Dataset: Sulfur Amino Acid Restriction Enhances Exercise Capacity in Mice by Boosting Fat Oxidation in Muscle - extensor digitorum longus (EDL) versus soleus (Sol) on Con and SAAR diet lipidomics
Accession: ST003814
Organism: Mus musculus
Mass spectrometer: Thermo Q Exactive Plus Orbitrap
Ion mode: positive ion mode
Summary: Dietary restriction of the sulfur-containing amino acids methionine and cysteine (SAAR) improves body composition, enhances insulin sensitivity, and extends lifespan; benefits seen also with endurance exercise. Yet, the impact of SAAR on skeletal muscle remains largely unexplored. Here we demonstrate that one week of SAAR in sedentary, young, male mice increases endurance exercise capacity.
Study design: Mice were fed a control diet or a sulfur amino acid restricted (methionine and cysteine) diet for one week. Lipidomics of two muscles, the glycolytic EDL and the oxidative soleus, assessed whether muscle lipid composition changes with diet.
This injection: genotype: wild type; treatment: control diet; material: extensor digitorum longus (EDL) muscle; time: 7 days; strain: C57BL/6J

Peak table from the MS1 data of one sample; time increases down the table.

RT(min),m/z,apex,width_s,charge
18.31,628.467,2.2e5,17,-
18.31,774.661,1.9e5,18,-
18.31,428.337,1.9e5,164,-
18.33,525.466,1.5e6,8,1
18.33,814.445,4.9e5,11,1
18.33,812.487,3.2e5,11,-
18.33,865.553,2.7e5,13,1
18.33,623.654,2.1e5,22,-
18.35,891.568,9.9e5,13,1
18.35,837.521,8.4e5,17,1
18.35,817.609,5.9e5,8,1
18.35,918.812,4.2e5,20,1
18.35,832.738,3.0e5,14,-
18.35,794.619,2.1e5,11,-
18.35,795.626,2.1e5,6,-
18.35,605.500,2.1e5,162,-
18.35,767.615,2.0e5,7,-
18.38,627.463,5.5e5,18,-
18.38,556.530,5.1e5,10,1
18.38,828.699,3.8e5,8,1
18.38,727.578,3.1e5,10,1
18.38,724.644,2.6e5,14,1
18.40,844.737,4.9e5,17,1
18.42,300.232,4.0e5,8,-
18.42,255.210,1.8e5,7,-
18.45,888.764,1.0e6,18,1
18.45,399.177,5.8e5,120,-
18.45,812.674,5.3e5,13,1
18.45,988.788,4.7e5,8,1
18.45,960.823,3.9e5,11,1
18.45,441.224,3.7e5,164,-
18.45,269.226,2.3e5,14,-
18.45,321.315,2.3e5,220,-
18.45,970.842,2.2e5,35,1
18.45,600.557,2.1e5,20,-
18.47,750.660,5.4e5,15,1
18.47,901.683,3.9e5,10,1
18.47,451.487,2.9e5,11,-
18.47,892.723,2.8e5,14,1
18.47,402.208,2.6e5,39,-
18.47,832.883,2.6e5,11,1
18.47,782.724,2.6e5,11,1
18.47,314.247,2.5e5,10,-
18.47,974.772,1.9e5,8,-
18.49,914.780,8.1e5,21,1
18.49,858.753,3.1e5,13,1
18.49,793.631,2.0e5,6,-
18.52,870.754,7.7e5,10,1
18.52,654.603,3.5e5,10,-
18.52,522.524,2.0e5,8,-
18.54,607.493,6.1e5,11,1
18.54,794.723,4.6e5,13,-
18.54,777.678,2.8e5,15,-
18.56,808.738,4.2e5,13,1
18.56,540.535,3.9e5,11,-
18.59,572.540,1.5e6,13,1
18.59,641.478,6.3e5,18,1
18.59,598.576,5.5e5,8,1
18.59,465.502,3.1e5,24,-
18.59,951.883,2.7e5,11,1
18.61,854.701,1.4e6,10,1
18.61,713.549,9.6e5,10,1
18.61,645.487,9.1e5,8,1
18.61,535.378,7.9e5,10,1
18.61,828.685,6.2e5,8,1
18.61,399.252,6.1e5,8,-
18.61,776.676,6.0e5,15,-
18.61,441.299,5.4e5,8,-
18.61,968.911,5.3e5,10,1
18.61,577.425,5.3e5,8,1
18.61,659.503,5.0e5,8,1
18.61,523.378,4.6e5,8,1
18.61,671.502,4.1e5,10,1
18.61,811.912,4.1e5,8,1
18.61,922.729,3.6e5,10,1
18.61,331.190,3.3e5,10,-
18.61,910.727,3.2e5,13,1
18.61,373.236,2.9e5,8,-
18.61,507.346,2.8e5,7,-
18.61,763.603,2.6e5,8,-
18.61,699.534,2.5e5,7,-
18.61,905.713,2.4e5,6,-
18.61,545.507,2.4e5,8,-
18.61,599.554,2.4e5,7,-
18.61,251.127,2.3e5,8,-
18.61,590.426,2.3e5,116,-
18.61,940.738,2.1e5,7,-
18.63,853.680,1.2e6,10,1
18.63,891.696,1.1e6,8,1
18.63,603.440,8.1e5,8,1
18.63,826.668,7.7e5,11,1
18.63,467.315,7.6e5,10,1
18.63,884.712,7.5e5,10,1
18.63,926.721,5.8e5,8,1
18.63,833.583,5.3e5,8,1
18.63,509.362,5.2e5,10,1
18.63,636.665,5.1e5,20,-
18.63,455.315,5.1e5,10,-
18.63,702.648,4.9e5,10,-
18.63,591.440,4.8e5,10,1
18.63,813.390,4.4e5,8,1
18.63,918.739,4.3e5,14,1
18.63,777.616,3.5e5,8,1
18.63,263.127,3.1e5,8,-
18.63,936.742,3.1e5,10,1
18.63,581.549,2.8e5,7,-
18.63,327.304,2.7e5,10,-
18.63,555.513,2.7e5,13,-
18.63,739.565,2.7e5,6,-
18.63,823.756,2.1e5,8,-
18.63,273.257,2.0e5,59,-
18.63,897.773,2.0e5,14,-
18.66,838.690,7.6e5,17,1
18.66,748.827,5.3e5,27,-
18.66,864.765,4.2e5,27,-
18.66,259.242,2.8e5,10,-
18.66,884.768,2.5e5,15,-
18.66,548.540,1.9e5,14,-
18.68,820.738,1.2e6,18,1
18.68,802.693,6.9e5,14,1
18.68,611.456,5.8e5,8,1
18.68,619.638,3.5e5,34,1
18.68,842.665,3.1e5,7,-
18.68,612.592,2.3e5,11,-
18.70,834.753,1.4e6,10,1
18.70,706.742,4.6e5,50,1
18.70,793.711,4.1e5,6,-
18.70,726.659,2.4e5,13,-
18.70,637.668,2.3e5,21,-
18.73,800.668,6.8e5,8,1
18.73,769.632,4.2e5,10,1
18.73,896.769,3.2e5,18,-
18.75,550.592,5.1e5,8,1
18.75,944.755,4.8e5,14,1
18.77,828.703,8.9e5,13,1
18.77,890.780,7.0e5,25,1
18.77,749.830,2.9e5,25,-
18.77,508.415,1.9e5,6,-
18.77,874.966,1.9e5,36,-
18.80,860.769,1.7e6,11,1
18.80,864.707,1.6e6,11,1
18.80,478.316,1.4e6,200,1
18.80,795.646,1.0e6,8,1
18.80,650.680,4.8e5,27,1
18.80,633.654,4.3e5,17,1
18.80,720.759,4.3e5,46,1
18.80,613.271,3.4e5,222,-
18.80,832.738,2.9e5,15,1
18.80,862.750,2.1e5,13,-
18.82,436.269,1.4e6,192,1
18.82,752.676,7.7e5,11,1
18.82,916.796,6.8e5,22,1
18.82,919.600,5.7e5,11,1
18.82,865.553,5.3e5,11,-
18.82,526.316,4.3e5,180,1
18.82,251.164,4.1e5,189,-
18.82,467.262,2.8e5,36,-
18.82,842.477,2.5e5,10,-
18.82,458.180,2.0e5,169,-
18.82,489.224,2.0e5,179,-
18.82,429.321,1.9e5,151,-
18.84,556.508,6.7e5,8,1
18.84,377.215,5.6e5,147,-
18.84,656.497,3.8e5,20,-
18.84,584.540,3.7e5,8,1
18.84,539.482,3.5e5,8,-
18.84,570.545,3.0e5,7,-
18.84,626.588,2.4e5,8,-
18.84,377.195,2.3e5,112,-
18.84,638.586,1.9e5,6,-
18.84,420.218,1.8e5,18,-
18.87,567.513,9.5e5,8,1
18.87,854.722,7.4e5,20,1
18.87,592.508,4.1e5,31,1
18.87,546.285,3.0e5,150,-
18.87,714.658,2.9e5,60,-
18.87,804.778,2.8e5,8,1
18.87,922.785,2.8e5,20,1
18.87,811.702,2.3e5,144,-
18.87,478.280,2.2e5,123,-
18.89,584.561,8.5e5,8,1
18.89,929.714,5.3e5,10,1
18.89,340.348,2.3e5,162,-
18.89,874.930,2.2e5,17,1
18.91,821.662,1.7e6,10,1
18.91,920.754,1.5e6,14,1
18.91,553.498,1.5e6,8,1
18.91,890.723,1.3e6,14,1
18.91,359.204,7.9e5,166,-
18.91,419.262,5.1e5,161,-
18.91,570.524,5.0e5,8,1
18.91,798.691,4.5e5,169,-
18.91,858.754,3.1e5,14,-
18.91,461.289,2.3e5,144,-
18.91,914.723,1.9e5,10,-
18.94,484.269,9.5e5,172,-
18.94,466.258,9.5e5,159,-
18.94,655.494,7.8e5,17,-
18.94,418.222,5.5e5,43,-
18.94,810.755,3.6e5,10,1
18.94,419.242,3.5e5,35,-
18.94,440.267,3.1e5,47,-
18.94,796.737,2.6e5,6,-
18.94,436.232,2.4e5,143,-
18.94,325.310,2.2e5,217,-
18.96,402.207,3.0e5,25,-
18.96,949.805,2.4e5,18,-
18.98,822.754,1.2e6,11,1
18.98,762.842,6.7e5,20,1
18.98,866.779,3.2e5,7,1
18.98,878.723,3.1e5,11,1
18.98,507.513,1.9e5,10,-
19.00,836.770,1.7e6,10,1
19.00,946.770,1.3e6,13,1
19.00,847.677,1.3e6,10,1
19.00,771.646,5.2e5,7,1
19.00,479.518,4.4e5,14,1
19.00,496.545,3.7e5,11,-
19.00,485.272,3.6e5,148,-
19.00,808.738,2.7e5,13,1
19.00,871.677,2.3e5,18,1
19.00,970.806,2.2e5,11,1
19.00,336.326,2.1e5,203,-
19.03,799.679,3.7e5,6,-
19.03,846.733,2.6e5,8,-
19.03,667.662,2.6e5,218,-
19.03,884.770,2.4e5,10,-
19.03,549.487,1.9e5,11,-
19.05,912.801,1.4e6,11,1
19.05,892.795,4.2e5,10,1
19.05,568.566,3.9e5,8,-
19.05,533.528,3.7e5,11,1
19.05,940.738,3.5e5,17,1
19.05,880.716,2.9e5,6,-
19.07,550.555,5.7e5,11,1
19.07,493.534,5.2e5,17,-
19.07,664.696,4.9e5,32,-
19.07,635.524,4.6e5,8,1
19.07,647.669,3.6e5,25,1
19.07,948.801,3.2e5,18,-
19.07,626.607,2.7e5,7,-
19.07,493.425,2.0e5,8,-
19.10,797.662,1.3e6,10,1
19.10,495.440,2.4e5,15,-
19.10,757.701,1.9e5,112,-
19.12,877.804,1.3e6,11,-
19.12,754.691,6.2e5,13,1
19.12,918.811,4.3e5,13,1
19.12,864.765,4.1e5,10,1
19.14,942.754,1.7e6,17,1
19.14,938.816,1.5e6,13,1
19.14,896.770,1.4e6,6,1
19.14,873.692,1.2e6,10,1
19.14,966.753,7.5e5,11,1
19.14,510.560,5.7e5,10,1
19.14,880.737,5.3e5,22,1
19.14,872.749,3.2e5,7,-
19.14,661.685,2.8e5,31,1
19.14,665.699,2.7e5,27,-
19.14,910.786,2.2e5,25,-
19.17,521.456,8.2e5,15,-
19.17,734.774,4.2e5,36,1
19.17,974.814,3.9e5,18,1
19.17,669.509,3.9e5,17,1
19.17,519.440,3.5e5,13,-
19.17,946.805,3.1e5,14,1
19.17,897.693,3.0e5,18,1
19.19,860.768,7.9e5,11,1
19.19,923.771,7.3e5,13,1
19.19,890.780,6.0e5,13,1
19.19,859.748,5.4e5,10,1
19.19,817.973,3.4e5,10,1
19.19,962.815,2.7e5,15,1
19.19,819.463,2.7e5,8,1
19.19,874.748,2.6e5,6,-
19.21,547.471,1.4e6,17,1
19.21,932.788,2.9e5,8,-
19.21,690.978,2.4e5,158,-
19.21,893.584,2.1e5,8,-
19.21,597.487,2.0e5,8,-
19.24,976.832,1.3e6,13,1
19.24,964.831,1.3e6,22,1
19.24,702.649,5.6e5,50,-
19.24,644.560,4.5e5,8,-
19.24,819.475,3.0e5,8,1
19.24,749.793,2.8e5,35,-
19.24,947.632,2.4e5,8,-
19.24,601.518,2.4e5,10,-
19.24,775.737,2.2e5,53,-
19.24,663.639,2.0e5,75,-
19.24,969.885,2.0e5,8,-
19.26,573.487,1.7e6,17,-
19.26,948.783,1.1e6,13,-
19.26,899.709,7.9e5,11,1
19.26,922.785,6.9e5,7,-
19.26,972.822,6.4e5,17,1
19.26,678.712,5.4e5,21,-
19.26,898.765,4.2e5,7,-
19.26,884.754,3.6e5,13,-
19.26,916.977,2.1e5,17,-
19.26,482.405,1.9e5,257,-
19.28,863.690,1.2e6,8,1
19.28,950.794,1.2e6,10,1
19.28,909.764,7.8e5,10,1
19.28,993.773,6.1e5,8,-
19.28,992.769,6.0e5,10,-
19.28,827.711,5.1e5,11,1
19.28,845.517,4.8e5,8,1
19.28,788.751,4.7e5,29,-
19.28,843.950,4.3e5,10,1
19.28,923.707,3.2e5,13,1
19.28,865.665,2.8e5,7,-
19.28,938.786,2.8e5,8,-
19.28,988.833,2.6e5,10,-
19.28,545.456,2.5e5,10,-
19.31,886.784,1.2e6,10,1
19.31,916.795,8.5e5,10,1
19.31,958.803,3.1e5,8,-
19.31,964.810,2.9e5,7,1
19.31,945.826,2.5e5,8,-
19.33,936.781,9.8e5,13,-
19.33,824.769,5.6e5,8,1
19.33,288.253,2.2e5,17,-
19.35,838.785,1.0e6,11,1
19.35,906.752,7.5e5,17,1
19.35,574.490,7.4e5,14,-
19.35,526.431,2.4e5,229,-
19.35,571.471,2.1e5,7,-
19.35,634.451,2.0e5,8,-
19.35,790.874,1.9e5,50,-
19.38,935.779,9.0e5,10,-
19.38,853.727,8.3e5,7,1
19.38,869.929,5.3e5,10,-
19.38,891.684,4.3e5,6,-
19.38,612.591,4.0e5,8,-
19.38,924.783,3.7e5,6,-
19.38,984.820,3.3e5,6,-
19.38,495.440,3.3e5,10,-
19.38,949.725,3.0e5,7,-
19.38,464.321,2.1e5,45,-
19.38,546.400,1.9e5,197,-
19.40,912.802,9.5e5,8,1
19.40,942.811,9.1e5,10,1
19.40,871.570,5.8e5,10,1
19.40,866.782,4.0e5,7,-
19.42,762.805,4.8e5,35,-
19.42,980.827,1.9e5,6,-
19.45,686.607,1.7e6,8,1
19.45,599.503,1.0e6,15,1
19.45,521.456,8.6e5,11,1
19.45,748.790,4.3e5,35,-
19.45,518.332,2.6e5,15,-
19.45,577.518,2.0e5,8,-
19.45,785.679,1.9e5,31,-
19.47,862.785,8.9e5,13,1
19.47,932.770,5.3e5,19,1
19.47,948.822,3.6e5,13,1
19.47,814.776,2.7e5,61,-
19.47,895.901,2.4e5,6,-
19.47,494.332,2.2e5,54,-
19.49,550.490,7.8e5,17,-
19.49,760.583,7.5e5,8,-
19.49,892.796,6.7e5,13,1
19.49,862.767,4.3e5,7,-
19.49,507.549,3.6e5,26,-
19.49,935.808,2.7e5,7,-
19.49,597.487,2.5e5,11,-
19.49,930.811,1.8e5,6,-
19.52,901.723,1.6e6,10,1
19.52,825.693,7.9e5,10,1
19.52,523.471,5.5e5,17,1
19.52,821.490,5.2e5,10,1
19.52,524.576,4.3e5,8,1
19.52,897.626,4.2e5,6,1
19.52,879.744,3.6e5,8,-
19.52,819.997,3.1e5,8,-
19.52,934.805,2.7e5,7,-
19.52,648.522,2.3e5,21,-
19.52,817.722,2.3e5,18,-
19.52,678.478,2.0e5,36,-
19.52,385.328,2.0e5,17,-
19.52,693.730,1.9e5,28,-
19.54,782.722,1.4e6,10,1
19.54,909.773,8.9e5,17,-
19.54,994.785,8.8e5,10,1
19.54,974.838,7.5e5,17,1
19.54,961.794,4.9e5,8,1
19.54,763.808,3.0e5,35,-
19.54,804.716,2.8e5,24,-
19.54,665.578,2.2e5,11,-
19.54,707.747,1.9e5,20,-
19.54,754.764,1.8e5,20,-
19.56,911.781,1.4e6,14,1
19.56,776.822,5.1e5,28,-
19.56,718.644,3.5e5,74,1
19.56,888.783,3.5e5,8,-
19.56,521.565,3.4e5,15,-
19.56,757.701,1.9e5,25,-
19.56,763.703,1.9e5,11,-
19.59,918.811,1.6e6,11,1
